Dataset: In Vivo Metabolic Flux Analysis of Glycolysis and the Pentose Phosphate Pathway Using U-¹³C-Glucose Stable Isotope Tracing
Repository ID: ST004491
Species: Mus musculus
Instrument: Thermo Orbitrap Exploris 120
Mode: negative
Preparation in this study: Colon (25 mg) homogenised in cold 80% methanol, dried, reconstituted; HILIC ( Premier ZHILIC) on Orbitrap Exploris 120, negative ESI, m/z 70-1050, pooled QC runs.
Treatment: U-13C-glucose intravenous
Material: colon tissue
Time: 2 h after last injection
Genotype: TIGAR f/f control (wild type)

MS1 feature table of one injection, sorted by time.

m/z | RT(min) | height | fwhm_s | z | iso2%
206.950 | 3.21 | 3.2e5 | 3 | - | -
242.927 | 3.21 | 2.1e6 | 3 | 1 | 66
160.936 | 3.21 | 8.6e5 | 2 | - | -
322.014 | 3.21 | 6.7e5 | 2 | 1 | 29
129.019 | 3.22 | 1.2e6 | 3 | 1 | -
291.016 | 3.22 | 9.3e5 | 4 | 1 | 4
346.058 | 3.22 | 8.7e5 | 2 | 1 | 8
256.068 | 3.22 | 7.9e5 | 3 | 1 | 17
114.949 | 3.22 | 4.3e5 | 6 | - | -
266.971 | 3.22 | 4.2e5 | 4 | 1 | 31
246.921 | 3.22 | 2.9e5 | 3 | - | -
230.995 | 3.22 | 2.5e5 | 3 | 1 | -
88.040 | 3.22 | 3.6e5 | 3 | - | -
249.005 | 3.22 | 3.2e5 | 3 | - | -
234.872 | 3.22 | 3.1e5 | 28 | - | -
290.018 | 3.22 | 2.9e5 | 4 | 1 | 49
91.031 | 3.22 | 2.7e5 | 3 | - | -
165.034 | 3.23 | 2.1e6 | 3 | 1 | 5
238.870 | 3.24 | 3.5e5 | 28 | - | -
87.009 | 3.24 | 3.8e5 | 2 | - | -
160.936 | 3.25 | 6.9e5 | 2 | - | -
240.871 | 3.25 | 5.1e5 | 28 | - | -
170.833 | 3.26 | 4.3e5 | 4 | - | -
202.026 | 3.26 | 7.3e5 | 18 | - | -
118.927 | 3.26 | 3.4e5 | 9 | - | -
237.871 | 3.27 | 3.3e5 | 28 | - | -
308.938 | 3.28 | 2.7e5 | 3 | - | -
74.025 | 3.29 | 3.1e5 | 3 | - | -
154.947 | 3.29 | 2.5e5 | 28 | - | -
114.934 | 3.29 | 5.9e5 | 28 | - | -
357.026 | 3.29 | 3.3e5 | 4 | 1 | -
118.927 | 3.29 | 3.2e5 | 5 | - | -
322.078 | 3.30 | 2.5e5 | 4 | 1 | -
117.929 | 3.30 | 1.2e6 | 27 | - | -
134.895 | 3.30 | 6.5e5 | 2 | - | -
160.936 | 3.31 | 5.8e5 | 2 | - | -
170.833 | 3.31 | 4.8e5 | 3 | - | -
114.949 | 3.31 | 4.0e5 | 6 | - | -
85.004 | 3.31 | 3.5e5 | 10 | - | -
168.836 | 3.31 | 3.3e5 | 4 | - | -
343.037 | 3.32 | 3.2e5 | 15 | - | -
141.017 | 3.32 | 1.1e6 | 9 | - | -
168.989 | 3.32 | 2.8e5 | 2 | - | -
203.023 | 3.33 | 8.8e5 | 14 | - | -
190.986 | 3.33 | 3.4e5 | 33 | - | -
376.987 | 3.34 | 3.3e5 | 15 | - | -
134.895 | 3.35 | 6.8e5 | 2 | - | -
160.936 | 3.35 | 5.9e5 | 3 | - | -
203.023 | 3.35 | 8.4e5 | 2 | - | -
187.885 | 3.36 | 7.8e5 | 1 | - | -
162.842 | 3.36 | 3.3e5 | 1 | - | -
168.836 | 3.37 | 1.9e6 | 1 | - | -
211.929 | 3.37 | 8.0e5 | 5 | - | -
169.831 | 3.37 | 5.8e5 | 1 | - | -
189.882 | 3.37 | 5.7e5 | 2 | - | -
144.866 | 3.37 | 3.4e5 | 2 | - | -
190.859 | 3.37 | 3.0e5 | 2 | - | -
143.895 | 3.37 | 2.9e5 | 2 | - | -
174.829 | 3.37 | 5.6e5 | 5 | - | -
210.931 | 3.37 | 2.7e5 | 8 | - | -
360.071 | 3.38 | 5.5e5 | 4 | 1 | -
176.981 | 3.38 | 3.2e5 | 5 | 1 | 39
293.710 | 3.39 | 7.6e5 | 2 | - | -
234.820 | 3.39 | 4.1e5 | 2 | - | -
294.708 | 3.39 | 1.5e6 | 2 | - | -
153.869 | 3.39 | 1.4e6 | 3 | - | -
292.712 | 3.39 | 1.3e6 | 2 | - | -
177.860 | 3.39 | 1.3e6 | 1 | - | -
296.705 | 3.39 | 9.4e5 | 2 | - | -
155.866 | 3.39 | 8.6e5 | 4 | - | -
112.052 | 3.39 | 6.4e5 | 14 | - | -
290.715 | 3.39 | 6.0e5 | 2 | - | -
291.713 | 3.39 | 3.9e5 | 2 | - | -
298.702 | 3.39 | 3.5e5 | 2 | - | -
85.004 | 3.39 | 3.0e5 | 6 | - | -
234.802 | 3.40 | 2.3e6 | 4 | - | -
236.799 | 3.40 | 2.2e6 | 4 | - | -
234.799 | 3.40 | 1.5e6 | 2 | - | -
230.801 | 3.40 | 1.4e6 | 4 | - | -
233.800 | 3.40 | 1.2e6 | 5 | - | -
235.800 | 3.40 | 8.1e5 | 4 | - | -
203.023 | 3.40 | 6.7e5 | 2 | - | -
232.798 | 3.40 | 6.4e5 | 4 | - | -
295.707 | 3.40 | 5.9e5 | 2 | - | -
236.796 | 3.40 | 5.1e5 | 3 | - | -
258.762 | 3.40 | 4.1e5 | 1 | - | -
260.759 | 3.40 | 3.4e5 | 2 | - | -
297.703 | 3.40 | 3.1e5 | 2 | - | -
163.835 | 3.40 | 2.9e5 | 2 | - | -
137.892 | 3.40 | 2.3e6 | 2 | - | -
172.832 | 3.40 | 4.8e5 | 4 | - | -
235.797 | 3.40 | 3.9e5 | 3 | - | -
282.787 | 3.40 | 3.5e5 | 2 | - | -
279.785 | 3.40 | 3.3e5 | 2 | - | -
174.827 | 3.40 | 3.2e5 | 4 | - | -
256.765 | 3.40 | 2.9e5 | 1 | - | -
282.782 | 3.40 | 2.8e5 | 2 | - | -
259.760 | 3.40 | 2.5e5 | 2 | - | -
280.785 | 3.40 | 6.7e5 | 2 | - | -
274.786 | 3.40 | 4.8e5 | 2 | - | -
277.785 | 3.40 | 4.6e5 | 2 | - | -
278.784 | 3.40 | 4.5e5 | 3 | - | -
276.784 | 3.40 | 4.1e5 | 2 | - | -
172.842 | 3.40 | 2.5e5 | 3 | - | -
231.803 | 3.41 | 1.4e6 | 4 | - | -
152.937 | 3.41 | 5.2e5 | 9 | 1 | -
165.832 | 3.41 | 4.3e5 | 3 | - | -
224.812 | 3.41 | 3.2e5 | 2 | - | -
182.857 | 3.41 | 2.3e6 | 2 | - | -
203.087 | 3.41 | 1.3e6 | 10 | - | -
155.911 | 3.41 | 1.2e6 | 4 | - | -
232.802 | 3.41 | 1.1e6 | 4 | - | -
216.854 | 3.41 | 8.1e5 | 4 | - | -
146.867 | 3.41 | 8.0e5 | 9 | - | -
94.925 | 3.42 | 1.4e6 | 6 | - | -
238.797 | 3.42 | 5.8e5 | 4 | - | -
92.928 | 3.42 | 1.7e6 | 9 | - | -
179.857 | 3.42 | 1.6e6 | 4 | - | -
144.870 | 3.42 | 8.2e5 | 9 | - | -
138.890 | 3.42 | 7.6e5 | 8 | - | -
148.864 | 3.42 | 3.9e5 | 2 | - | -
249.881 | 3.42 | 3.6e5 | 2 | - | -
110.899 | 3.42 | 2.8e5 | 9 | - | -
202.079 | 3.43 | 2.4e6 | 10 | - | -
181.857 | 3.43 | 1.3e6 | 2 | - | -
201.071 | 3.43 | 7.4e5 | 10 | - | -
108.902 | 3.43 | 5.0e5 | 4 | - | -
128.035 | 3.43 | 1.3e6 | 1 | - | -
306.077 | 3.43 | 4.3e5 | 8 | - | -
180.856 | 3.44 | 1.8e6 | 3 | - | -
170.829 | 3.44 | 1.7e6 | 9 | - | -
128.035 | 3.44 | 1.6e6 | 5 | 1 | -
194.906 | 3.44 | 1.6e6 | 7 | - | -
252.881 | 3.44 | 3.5e5 | 3 | - | -
217.083 | 3.45 | 1.1e6 | 3 | - | -
226.996 | 3.45 | 1.0e6 | 8 | - | -
276.932 | 3.45 | 5.2e5 | 6 | - | -
220.093 | 3.45 | 4.8e5 | 3 | - | -
159.939 | 3.45 | 4.3e5 | 7 | - | -
181.072 | 3.45 | 3.4e5 | 2 | - | -
182.862 | 3.45 | 2.5e6 | 1 | - | -
218.086 | 3.45 | 4.9e5 | 3 | - | -
219.090 | 3.45 | 4.4e5 | 3 | - | -
350.109 | 3.45 | 2.8e5 | 6 | - | -
163.836 | 3.46 | 6.5e5 | 6 | - | -
217.048 | 3.46 | 6.1e5 | 3 | - | -
203.082 | 3.46 | 4.2e5 | 10 | - | -
140.976 | 3.46 | 2.9e5 | 6 | - | -
158.939 | 3.47 | 2.2e6 | 4 | - | -
134.884 | 3.47 | 6.9e5 | 4 | - | -
154.934 | 3.47 | 4.1e5 | 7 | - | -
142.973 | 3.47 | 3.2e5 | 3 | - | -
160.842 | 3.47 | 5.1e5 | 7 | - | -
133.887 | 3.47 | 4.7e5 | 8 | - | -
256.836 | 3.47 | 4.2e5 | 8 | - | -
114.949 | 3.47 | 4.1e5 | 3 | - | -
238.913 | 3.47 | 3.7e5 | 6 | - | -
99.926 | 3.48 | 1.8e6 | 3 | - | -
80.965 | 3.48 | 1.3e6 | 3 | - | -
322.114 | 3.48 | 9.6e5 | 3 | 1 | -
165.833 | 3.48 | 5.2e5 | 4 | - | -
252.838 | 3.48 | 4.6e5 | 7 | - | -
838.005 | 3.48 | 2.9e5 | 5 | - | -
87.973 | 3.48 | 2.5e5 | 3 | - | -
275.054 | 3.48 | 9.1e5 | 6 | - | -
394.990 | 3.48 | 6.6e5 | 3 | 1 | 56
134.884 | 3.48 | 6.3e5 | 4 | - | -
191.020 | 3.48 | 6.2e5 | 7 | - | -
110.926 | 3.48 | 3.1e5 | 6 | - | -
232.925 | 3.48 | 2.6e5 | 5 | - | -
78.959 | 3.48 | 2.6e5 | 5 | - | -
337.044 | 3.49 | 1.5e6 | 3 | 1 | -
149.046 | 3.49 | 2.6e5 | 5 | - | -
96.970 | 3.49 | 3.2e5 | 5 | - | -
132.900 | 3.49 | 2.5e6 | 2 | - | -
170.833 | 3.49 | 9.3e5 | 4 | - | -
198.954 | 3.49 | 6.7e5 | 6 | - | -
163.836 | 3.49 | 4.4e5 | 5 | - | -
111.009 | 3.49 | 3.3e5 | 8 | - | -
193.813 | 3.49 | 2.5e5 | 6 | - | -
129.893 | 3.50 | 1.3e6 | 8 | - | -
277.051 | 3.50 | 3.2e5 | 6 | - | -
258.837 | 3.50 | 6.5e5 | 7 | - | -
239.077 | 3.50 | 5.6e5 | 5 | - | -
255.837 | 3.50 | 4.9e5 | 7 | - | -
116.072 | 3.50 | 3.7e5 | 15 | - | -
312.908 | 3.50 | 3.0e5 | 4 | - | -
257.838 | 3.50 | 2.9e5 | 5 | - | -
111.020 | 3.50 | 2.8e5 | 15 | - | -
184.859 | 3.51 | 1.2e6 | 8 | - | -
70.946 | 3.51 | 2.8e5 | 6 | - | -
354.876 | 3.51 | 2.6e5 | 7 | - | -
260.834 | 3.51 | 2.5e5 | 8 | - | -
178.856 | 3.51 | 1.1e6 | 9 | 1 | -
142.999 | 3.51 | 5.0e5 | 8 | - | -
99.009 | 3.52 | 5.1e5 | 8 | - | -
254.836 | 3.52 | 3.5e5 | 6 | - | -
228.993 | 3.52 | 3.5e5 | 2 | - | -
195.906 | 3.52 | 2.9e5 | 3 | - | -
359.125 | 3.52 | 2.6e5 | 5 | - | -
